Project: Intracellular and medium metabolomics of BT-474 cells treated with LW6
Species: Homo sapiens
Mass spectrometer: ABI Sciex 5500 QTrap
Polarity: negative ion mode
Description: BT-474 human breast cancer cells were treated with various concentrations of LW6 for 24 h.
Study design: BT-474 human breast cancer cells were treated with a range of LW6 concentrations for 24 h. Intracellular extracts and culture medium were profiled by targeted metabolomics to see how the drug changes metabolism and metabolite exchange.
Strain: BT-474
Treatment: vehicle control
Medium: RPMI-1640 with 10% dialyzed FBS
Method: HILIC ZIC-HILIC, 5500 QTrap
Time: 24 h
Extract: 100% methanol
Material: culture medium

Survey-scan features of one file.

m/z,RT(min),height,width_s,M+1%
227.202,0.75,1.5e3,8,-
78.960,1.33,2.4e2,15,-
255.230,1.35,1.4e5,17,-
227.202,1.37,1.5e4,13,-
93.035,1.37,1.2e3,7,-
269.249,1.38,1.0e4,16,-
253.217,1.45,1.5e4,14,-
143.108,1.50,3.0e5,9,-
78.960,1.61,2.4e2,7,-
93.035,1.77,9.8e5,6,-
195.045,1.77,6.0e5,6,-
78.960,1.82,2.4e2,10,-
78.960,1.90,4.0e2,5,-
88.052,2.68,1.2e5,10,-
73.030,2.72,7.4e4,13,-
93.035,2.85,8.0e2,10,-
71.014,3.24,3.7e5,12,-
87.009,3.24,2.7e5,12,-
73.030,3.28,8.7e4,20,-
78.960,3.51,3.2e2,13,-
147.045,3.80,3.6e5,12,-
44.998,3.84,1.1e6,120,-
78.960,4.18,3.6e2,9,-
408.011,4.52,2.0e2,7,-
78.960,4.73,3.7e2,8,-
408.011,4.73,2.0e2,7,-
78.960,4.83,6.1e2,5,-
78.960,4.83,4.2e2,6,-
78.960,4.87,3.0e2,6,-
78.960,4.93,3.6e2,5,-
120.012,5.24,4.2e4,5,-
78.960,5.31,5.2e2,11,-
78.960,5.68,6.1e2,6,-
78.960,5.73,4.4e2,7,-
78.960,5.86,1.8e2,9,-
88.040,6.24,3.9e4,7,-
87.009,6.26,6.8e3,18,-
88.040,6.32,2.3e5,8,-
128.035,6.38,1.4e6,10,-
102.056,6.40,5.3e6,8,-
79.957,6.46,1.0e5,8,-
120.012,6.50,2.7e4,7,-
78.960,6.52,3.5e2,8,-
115.004,6.60,4.0e5,6,-
88.040,6.62,2.3e6,6,-
88.040,6.68,1.6e6,8,-
115.004,6.70,2.8e5,4,-
115.004,6.85,3.2e4,5,-
99.009,6.87,8.4e3,10,-
73.033,6.89,4.9e4,11,-
102.056,6.97,3.1e4,5,-
79.957,7.10,1.2e3,11,-
120.012,7.23,1.6e6,12,-
74.007,7.23,4.7e5,10,-
78.960,7.42,1.2e3,6,-
71.014,7.44,5.3e4,12,-
71.014,7.44,1.8e4,16,-
115.004,7.48,1.4e5,14,-
111.009,7.86,2.1e4,44,-
71.014,8.28,6.4e3,23,-
111.009,8.57,1.8e4,94,-
173.009,10.45,5.9e3,152,-
131.083,12.91,2.4e6,18,-
156.078,12.91,1.5e5,18,-
